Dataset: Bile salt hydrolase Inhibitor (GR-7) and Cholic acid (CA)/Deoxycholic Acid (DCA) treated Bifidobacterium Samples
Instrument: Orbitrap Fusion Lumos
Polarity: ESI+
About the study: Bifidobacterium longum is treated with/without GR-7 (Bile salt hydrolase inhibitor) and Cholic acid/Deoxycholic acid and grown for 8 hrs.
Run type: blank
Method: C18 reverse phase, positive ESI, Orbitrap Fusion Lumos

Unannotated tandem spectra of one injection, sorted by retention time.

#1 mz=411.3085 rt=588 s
# Top (70-100%)
411.3082
# Mid (10-30%)
393.1716
# Low (0-10%)
84.9005 125.0780 264.1253

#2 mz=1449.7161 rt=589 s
# Top (70-100%)
1408.8716
# High (30-70%)
231.8368 243.7460 270.9437 358.7758 367.3446 381.9980 419.0363 621.9058 1294.4863 1409.6155
# Mid (10-30%)
131.0452

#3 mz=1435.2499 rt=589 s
# Top (70-100%)
1330.3557 1384.8562 1432.7091
# High (30-70%)
386.9088 388.4077 388.4381 410.3469 895.4801 1157.2548 1219.4832 1296.2960 1432.3820 1433.6151
# Mid (10-30%)
188.9291 229.2023 315.9113 418.8165

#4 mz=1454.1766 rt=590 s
# Top (70-100%)
1391.7150 1451.4983
# High (30-70%)
203.9242 510.8117 668.3551 1336.7312 1380.7217 1386.8214 1430.4700 1441.4152 1444.4076 1452.4940 1454.1981
# Mid (10-30%)
211.0313

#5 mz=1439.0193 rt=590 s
# Top (70-100%)
1432.0667
# High (30-70%)
189.9647 244.3053 390.8135 410.6571 602.2343 1381.5046 1437.4004
# Mid (10-30%)
129.1022 236.9701 338.8138

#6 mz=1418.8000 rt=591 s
# Top (70-100%)
355.7685 425.3459 493.8584 513.9219 578.7530 634.5487 902.8781 1031.5840 1367.8032
# High (30-70%)
126.0780 167.9443 178.2163 223.8774 249.9178 376.2840

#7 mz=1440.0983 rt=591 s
# Top (70-100%)
1159.9039 1160.0538 1306.0940 1350.4484
# High (30-70%)
135.8904 145.0177 221.1075 249.7242 280.9695 365.0021 453.8907 457.4727 1246.8677

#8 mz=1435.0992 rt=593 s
# Top (70-100%)
1280.9424 1424.9272 1427.7174 1430.1531
# High (30-70%)
157.9313 194.8553 228.9216 290.0786 328.3689 394.3887 614.3452 666.5311 705.6181 713.7047 1408.9430 1431.5515

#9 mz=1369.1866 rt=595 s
# Top (70-100%)
1337.2067
# High (30-70%)
182.9248 245.9777 389.0862 860.1436 931.7745 932.7537 1238.0270
# Mid (10-30%)
135.0608

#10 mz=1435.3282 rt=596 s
# Top (70-100%)
1433.7163
# High (30-70%)
149.8685 162.1977 458.9437 586.3535 770.4410 1082.8242 1314.7004 1352.8658 1396.6907 1418.0994 1432.6434 1433.5046
# Mid (10-30%)
133.1587

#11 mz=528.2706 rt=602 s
# Top (70-100%)
114.0660
# Low (0-10%)
117.0767 239.9729 267.8922 287.8691 298.7970 316.0233 374.3290

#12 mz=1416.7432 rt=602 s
# Top (70-100%)
1337.0298
# High (30-70%)
125.9554 146.8651 341.6566 385.0424 393.4344 502.7797 606.7119 739.2629 870.4229 1290.8246 1414.8608

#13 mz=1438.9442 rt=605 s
# Top (70-100%)
1269.8927 1436.1667 1437.3162
# High (30-70%)
300.7156 310.9992 362.7549 405.6549 418.3104 495.0046 496.3661 568.5510 575.8740 758.2959 812.9305 877.8218 1100.6598 1216.7056 1240.1840 1392.7837

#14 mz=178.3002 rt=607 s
# Top (70-100%)
58.8106 65.7862 68.6849 75.1125 89.1977 89.4264 104.6239 105.6574 117.2624 128.5128 140.6228

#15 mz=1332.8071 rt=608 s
# Top (70-100%)
1221.0406
# High (30-70%)
1127.0770 1130.9155 1323.6641 1327.2345 1330.4423 1330.8679
# Mid (10-30%)
155.8711 162.9052 168.9830 171.8956 304.8483 366.9340 398.1396 470.9779 489.6507 580.3846 896.2900 901.8719 1331.1448

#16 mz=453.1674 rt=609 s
# Top (70-100%)
453.1675
# Low (0-10%)
84.0866 276.6989 287.8611

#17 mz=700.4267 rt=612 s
# Top (70-100%)
89.0602 105.0705 121.0655 133.0867
# High (30-70%)
177.1134 269.1555 683.4050 700.4310
# Mid (10-30%)
87.0445 131.0712 131.0863 147.0813 221.1391 223.1133 225.1288 313.1817
# Low (0-10%)
91.0547 95.0496 95.8633 103.0549 149.0967 165.0918 175.0978 193.1234 251.1441 353.2180 445.2595 579.3399

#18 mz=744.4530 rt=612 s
# Top (70-100%)
89.0602 105.0705 121.0655 133.0868 744.4577
# High (30-70%)
177.1134 269.1554 727.4315
# Mid (10-30%)
87.0445 103.0548 131.0864 147.0815 149.0972 225.1289 313.1820
# Low (0-10%)
91.0547 95.0496 131.0708 165.0914 175.0976 209.1187 221.1399 223.1136 251.1442 283.1764 295.1717 299.1866 623.3668

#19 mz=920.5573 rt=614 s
# Top (70-100%)
920.5558
# High (30-70%)
105.0697 121.0648 133.0862 174.0505 185.7876 275.9792 280.7496 314.9508 322.3838 360.9174 391.3328 401.1846 500.5066 595.9531 627.8840 713.3771
# Mid (10-30%)
99.0240 111.1279 132.9362 141.1128

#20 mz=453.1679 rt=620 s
# Top (70-100%)
453.1671
# Low (0-10%)
107.8629 130.0000 183.9018 254.0813 346.8365 361.8755

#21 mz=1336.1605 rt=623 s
# Top (70-100%)
1179.0587 1243.9912 1317.3436
# High (30-70%)
147.9307 157.8832 326.8917 364.9186 569.5361 596.5060 613.1461 635.1364 832.6964 846.1143 853.5914 986.8043 1055.4674 1331.4762
# Mid (10-30%)
119.8455 123.8919

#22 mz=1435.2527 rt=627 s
# Top (70-100%)
1336.8400
# High (30-70%)
135.1033 216.0899 267.7088 420.4317 506.0681 556.7766 847.4562 1061.8859 1158.3735 1300.0554 1415.3887
# Mid (10-30%)
161.1294

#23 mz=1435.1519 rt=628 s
# Top (70-100%)
148.0824
# Mid (10-30%)
148.0750
# Low (0-10%)
156.8608 186.0776 213.1006 223.2584 259.0482 260.9299 267.2665 299.2427 375.3506 408.0135 761.3781 946.1180 1427.1602

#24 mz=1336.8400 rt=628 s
# Top (70-100%)
148.0780
# Mid (10-30%)
148.0855
# Low (0-10%)
120.9840 136.9005 139.9485 160.1318 279.0431 339.4109 396.7012 472.7451 769.8823 976.1409 984.5090 1273.0728

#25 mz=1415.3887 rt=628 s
# Top (70-100%)
148.0778
# Mid (10-30%)
148.0853
# Low (0-10%)
148.9878 159.9457 207.2202 237.8259 293.0430 380.1159 412.4173 427.2288 458.8908 798.0958

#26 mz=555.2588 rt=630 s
# Top (70-100%)
149.0232 321.1693
# High (30-70%)
555.2607
# Mid (10-30%)
73.9101 114.0088 167.9330 228.2463 235.0961 244.9537 325.3004

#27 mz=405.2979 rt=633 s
# Top (70-100%)
405.2975
# High (30-70%)
387.2530
# Mid (10-30%)
345.2373
# Low (0-10%)
75.0259 82.0348 132.1331 158.1722 256.3174 319.7373

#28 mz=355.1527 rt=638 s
# Top (70-100%)
355.1526
# Mid (10-30%)
142.9386
# Low (0-10%)
61.9291 68.0975 73.9668 80.9328 105.0429 232.2716 268.9368 293.7303

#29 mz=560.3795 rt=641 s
# Top (70-100%)
103.0389 417.2130 560.3792
# High (30-70%)
87.0440 108.9461 165.0912 170.8386 175.0965 247.2061

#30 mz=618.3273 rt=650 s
# Top (70-100%)
149.0232 321.1694 469.1853
# High (30-70%)
235.0964 555.2575 618.3268
# Mid (10-30%)
253.1067
# Low (0-10%)
167.0340 251.8024 342.9724 383.9972 615.0673

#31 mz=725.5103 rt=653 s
# Top (70-100%)
627.5388
# High (30-70%)
539.1913 725.5140
# Mid (10-30%)
85.9873 182.8023 222.8761 249.8918 359.0064 527.7380

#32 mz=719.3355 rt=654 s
# Top (70-100%)
371.1654 719.3409
# Low (0-10%)
468.3260 525.0543 567.9286 599.0200

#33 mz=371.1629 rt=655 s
# Top (70-100%)
73.9701 168.8512 194.8183 243.8158 344.0978

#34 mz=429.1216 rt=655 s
# Top (70-100%)
371.1628
# Mid (10-30%)
412.1894
# Low (0-10%)
80.9478 84.0916 207.2506 259.1284 307.2446 310.9164 388.1389

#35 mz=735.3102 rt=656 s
# Top (70-100%)
735.3159
# High (30-70%)
387.1392
# Mid (10-30%)
120.8590 137.0766 184.9329 229.8175 235.2040 275.2811 371.1645 586.6202

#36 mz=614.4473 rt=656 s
# Top (70-100%)
429.2334
# High (30-70%)
102.1381 103.0389 104.0194 127.0424 129.0730 295.9501 406.8215 417.0096 614.4516

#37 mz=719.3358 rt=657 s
# Top (70-100%)
371.1639 719.3372
# Low (0-10%)
131.1386 133.9057 147.8282 309.3835 341.0720 412.1908

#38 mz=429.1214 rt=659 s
# Top (70-100%)
371.1627
# Low (0-10%)
78.9055 80.9478 96.0967 167.9250

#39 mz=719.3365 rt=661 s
# Top (70-100%)
371.1655 719.3405
# Mid (10-30%)
111.9499 155.9205 169.0031 230.0546 406.0186 452.2863

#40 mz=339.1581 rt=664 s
# Top (70-100%)
339.1575
# High (30-70%)
142.9384
# Low (0-10%)
179.9038 244.2842

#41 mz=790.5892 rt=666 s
# Top (70-100%)
605.5502
# Mid (10-30%)
320.1000 332.7246
# Low (0-10%)
103.8745 131.8316 135.9177 226.0359 385.7900 425.8416

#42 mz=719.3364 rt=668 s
# Top (70-100%)
371.1656 719.3419
# Low (0-10%)
88.8960 93.1200 93.1268 131.9619 144.8351 144.8429 151.1050 308.9135 332.0479 516.7660

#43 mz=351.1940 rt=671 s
# Top (70-100%)
351.1938
# Low (0-10%)
67.9724 167.9534 234.7983 261.1269 333.2794

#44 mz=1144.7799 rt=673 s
# Top (70-100%)
1144.7802
# High (30-70%)
115.1174 129.9494 151.9349 161.9781 162.9740 198.1432 207.8946 246.1083 254.1458 255.2658 364.9028 480.8813 542.3040 566.5158 709.7850

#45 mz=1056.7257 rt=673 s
# Top (70-100%)
1056.7245
# Mid (10-30%)
133.0857 177.1121 358.3683 927.6227 1039.6987
# Low (0-10%)
147.1155 191.9722 213.0749 221.1373 288.2099 393.0963 401.3697

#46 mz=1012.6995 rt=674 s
# Top (70-100%)
1012.6979
# Mid (10-30%)
133.0859 177.1120 995.6762
# Low (0-10%)
110.0504 145.0459 157.8757 175.0964 206.8875 239.1490 257.0465 263.1994 466.8420 495.9221 566.5662 636.8025 638.1786 790.2017

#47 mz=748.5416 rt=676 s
# Top (70-100%)
89.0601 133.0867 748.5464
# High (30-70%)
177.1132 731.5193
# Mid (10-30%)
85.1016 87.0445 221.1395 273.2441 591.3627
# Low (0-10%)
117.0915 131.0708 141.1647 154.1969 158.0196 175.0977 223.1553 265.1653 283.1769 309.1927 353.2184 397.2455 441.2714 503.3085 547.3370 633.5829 667.7418 687.4911

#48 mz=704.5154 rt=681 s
# Top (70-100%)
89.0602 704.5191
# High (30-70%)
99.1023 131.1081 133.0864 143.1301 177.1131 258.1859 557.1066 599.8187

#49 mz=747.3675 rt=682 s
# Top (70-100%)
385.1813 747.3724
# Mid (10-30%)
426.2082
# Low (0-10%)
83.0396 83.0423 122.1255 142.9841 193.0060 324.0613 344.8998 385.1363 385.1522 463.2254 624.2193 650.0216

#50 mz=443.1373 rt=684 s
# Top (70-100%)
385.1784
# Low (0-10%)
68.0477 80.9478 151.8851 296.8783 354.6825 385.1530 443.1398

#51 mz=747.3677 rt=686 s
# Top (70-100%)
385.1814 747.3727
# Mid (10-30%)
463.2230
# Low (0-10%)
104.8984 171.0441 174.8315 177.1486 213.2505 270.2759 302.7703 455.8163
